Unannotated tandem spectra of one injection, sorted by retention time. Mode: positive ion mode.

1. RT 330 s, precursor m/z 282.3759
133.0838 : 0.455 | 133.0998 : 0.333 | 143.0974 : 0.470 | 149.1321 : 0.561 | 152.9791 : 0.545 | 163.0764 : 1.000 | 221.0724 : 0.697 | 222.1448 : 0.349 | 234.1728 : 0.515 | 236.0921 : 0.455 | 243.2296 : 0.985 | 252.2610 : 0.561 | 261.3245 : 0.682 | 266.2694 : 0.591 | 280.1385 : 0.758

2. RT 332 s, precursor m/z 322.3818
111.0086 : 0.772 | 122.9738 : 0.246 | 139.1097 : 0.596 | 157.0844 : 0.912 | 192.7678 : 0.772 | 205.0816 : 0.596 | 217.0696 : 0.544 | 219.1679 : 1.000 | 235.1663 : 0.912 | 262.7351 : 0.193 | 264.1174 : 0.667 | 270.1537 : 0.824 | 277.1520 : 0.790 | 280.0816 : 0.947 | 297.0284 : 0.824 | 297.7697 : 0.544 | 319.0985 : 0.474

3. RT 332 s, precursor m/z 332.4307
112.9035 : 0.458 | 127.1012 : 0.422 | 143.0377 : 0.458 | 175.9291 : 0.771 | 176.0030 : 0.157 | 188.0778 : 0.590 | 190.2289 : 0.386 | 202.0551 : 0.506 | 219.9788 : 0.579 | 277.2315 : 0.880 | 286.2731 : 0.579 | 287.0784 : 0.579 | 289.7142 : 0.217 | 296.2832 : 0.603 | 305.9878 : 0.157 | 314.2980 : 1.000 | 319.1057 : 0.434

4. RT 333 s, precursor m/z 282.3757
77.1057 : 0.489 | 104.9630 : 0.478 | 106.8840 : 0.133 | 114.1313 : 0.444 | 123.1174 : 0.411 | 135.1139 : 0.455 | 139.1099 : 0.467 | 144.0894 : 0.622 | 163.1095 : 0.511 | 187.9548 : 0.367 | 193.0776 : 0.222 | 193.1910 : 0.500 | 205.0135 : 0.500 | 205.1902 : 0.411 | 214.1596 : 0.522 | 221.2382 : 0.167 | 223.0979 : 0.455 | 223.2020 : 0.611 | 235.8721 : 0.422 | 237.0992 : 0.167 | 252.2656 : 0.856 | 253.2661 : 1.000 | 256.7672 : 0.489 | 263.0807 : 0.378 | 264.2657 : 0.778 | 265.2592 : 0.455

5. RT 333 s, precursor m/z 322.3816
114.9533 : 0.509 | 125.0258 : 1.000 | 128.0544 : 0.358 | 163.9824 : 0.679 | 179.1029 : 0.491 | 205.0591 : 0.660 | 205.1418 : 1.000 | 216.0070 : 0.226 | 239.0796 : 0.849 | 245.1452 : 0.679 | 253.1101 : 0.849 | 255.1178 : 0.905 | 265.0630 : 0.830 | 267.1177 : 0.981 | 271.1264 : 0.736 | 307.2183 : 0.773

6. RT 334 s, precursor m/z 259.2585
101.0292 : 0.429 | 122.0489 : 0.532 | 173.2187 : 0.545 | 184.8797 : 0.312 | 184.9988 : 0.506 | 209.0535 : 0.506 | 215.0400 : 0.650 | 220.9630 : 0.519 | 224.1096 : 0.611 | 224.9117 : 0.675 | 225.0729 : 0.481 | 241.0158 : 0.506 | 243.2328 : 0.377 | 257.1021 : 1.000 | 257.2393 : 0.714

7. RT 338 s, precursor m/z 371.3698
79.9910 : 0.271 | 118.9192 : 0.350 | 153.1272 : 0.371 | 178.9435 : 0.107 | 180.9589 : 0.271 | 186.0047 : 0.121 | 189.0512 : 0.229 | 190.9548 : 0.214 | 211.0699 : 0.307 | 212.1526 : 0.300 | 227.0600 : 0.257 | 229.1427 : 0.279 | 231.0504 : 0.343 | 232.0648 : 0.236 | 239.1509 : 0.307 | 255.2290 : 1.000 | 264.1313 : 0.414 | 268.2649 : 0.300 | 269.2658 : 0.200 | 272.1207 : 0.364 | 288.7643 : 0.350 | 306.1386 : 0.179 | 314.2559 : 0.264 | 325.1605 : 0.364 | 328.9247 : 0.200 | 342.2110 : 0.271 | 355.2088 : 0.179 | 355.3026 : 0.271 | 367.2047 : 0.207 | 369.2684 : 0.400

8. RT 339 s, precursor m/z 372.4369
200.1367 : 0.481 | 255.2339 : 0.701 | 256.2033 : 0.494 | 256.2352 : 0.454 | 268.2575 : 1.000 | 269.0500 : 0.545 | 272.1172 : 0.558 | 280.9922 : 0.532 | 282.7930 : 0.169 | 304.1291 : 0.416 | 312.1357 : 0.532 | 313.2294 : 0.494 | 333.0659 : 0.714 | 333.1277 : 0.234 | 337.1677 : 0.636 | 342.1112 : 0.753 | 353.1786 : 0.260 | 354.3239 : 0.325 | 354.4213 : 0.195 | 356.3119 : 0.558 | 368.8458 : 0.454 | 370.1693 : 0.428 | 370.2000 : 0.377

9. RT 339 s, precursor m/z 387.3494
99.1085 : 0.523 | 117.0688 : 0.336 | 119.0841 : 0.439 | 136.9173 : 0.308 | 137.0430 : 0.393 | 138.9153 : 0.411 | 140.8853 : 0.411 | 154.9249 : 0.411 | 162.0972 : 0.458 | 173.0932 : 0.991 | 179.9429 : 0.355 | 191.1047 : 1.000 | 191.1306 : 0.495 | 193.1110 : 0.336 | 202.1574 : 0.467 | 225.1537 : 0.430 | 237.1510 : 0.878 | 238.1454 : 0.374 | 249.1246 : 0.336 | 261.1737 : 0.355 | 288.0138 : 0.346 | 305.1074 : 0.336 | 323.1151 : 0.822 | 324.1132 : 0.411 | 326.2016 : 0.336 | 334.1854 : 0.318 | 341.1328 : 0.383 | 341.1623 : 0.664 | 359.1309 : 0.365 | 364.1563 : 0.336 | 369.2816 : 0.458 | 371.1846 : 0.430 | 371.2510 : 0.327 | 377.1431 : 0.542 | 377.2011 : 0.551 | 385.1807 : 0.355

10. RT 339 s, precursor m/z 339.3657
111.0487 : 0.213 | 126.0203 : 0.192 | 147.1149 : 0.234 | 156.0912 : 0.170 | 157.1546 : 0.165 | 191.1086 : 0.176 | 206.8156 : 0.176 | 244.9959 : 0.202 | 247.0591 : 0.229 | 259.1484 : 0.250 | 261.0837 : 0.197 | 279.1506 : 0.271 | 280.9789 : 0.234 | 294.2441 : 0.160 | 296.9880 : 0.170 | 299.1605 : 0.255 | 319.1740 : 0.170 | 337.1045 : 1.000 | 337.1714 : 0.202 | 337.2262 : 0.245 | 337.2810 : 0.271

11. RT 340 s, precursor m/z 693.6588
92.9569 : 0.908 | 143.1095 : 0.666 | 171.1040 : 0.722 | 248.8639 : 0.666 | 265.1669 : 0.834 | 283.1545 : 0.722 | 305.1120 : 0.722 | 315.1941 : 0.778 | 365.2736 : 0.815 | 380.2449 : 0.778 | 409.1915 : 0.648 | 435.2387 : 0.722 | 437.2503 : 0.796 | 459.2621 : 0.666 | 460.1452 : 0.666 | 463.2152 : 0.871 | 472.7156 : 1.000 | 507.3156 : 0.796 | 519.2808 : 0.704 | 529.3826 : 0.796 | 549.3279 : 0.759 | 557.3416 : 0.963 | 565.2666 : 0.759 | 595.3443 : 0.722 | 634.3346 : 0.889 | 638.4509 : 0.648 | 652.2260 : 0.852 | 656.4101 : 0.889 | 657.4302 : 0.889 | 664.1260 : 0.963 | 690.3229 : 0.666 | 690.4635 : 0.908 | 691.3885 : 0.741 | 691.8713 : 0.759 | 692.0598 : 0.666

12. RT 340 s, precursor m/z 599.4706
79.0734 : 0.557 | 117.9770 : 0.709 | 139.0490 : 0.544 | 188.0973 : 0.836 | 227.2006 : 0.595 | 234.1182 : 0.468 | 251.1632 : 0.608 | 259.0875 : 0.418 | 261.1833 : 0.532 | 287.1127 : 0.405 | 311.1310 : 1.000 | 312.1314 : 0.532 | 324.2385 : 0.456 | 387.2301 : 0.418 | 391.0181 : 0.557 | 397.2758 : 0.431 | 415.2528 : 0.608 | 419.2350 : 0.646 | 423.2907 : 0.431 | 425.2171 : 0.494 | 439.2414 : 0.570 | 443.1704 : 0.418 | 477.3127 : 0.418 | 479.2405 : 0.443 | 491.2202 : 0.405 | 503.3298 : 0.431 | 543.1097 : 0.557 | 568.8014 : 0.544 | 580.8191 : 0.519 | 581.3132 : 0.481 | 596.3573 : 0.481 | 596.4000 : 0.443 | 596.8162 : 0.658 | 597.3231 : 0.532 | 597.4064 : 0.468 | 597.8813 : 0.620

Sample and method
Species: Homo sapiens
Mass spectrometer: maXis
Sample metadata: extract: ethanol-water (1:1); clinical group: healthy; method: electrospray ionization (positive), C18 reverse phase, maXis Impact; material: skin swab
Project: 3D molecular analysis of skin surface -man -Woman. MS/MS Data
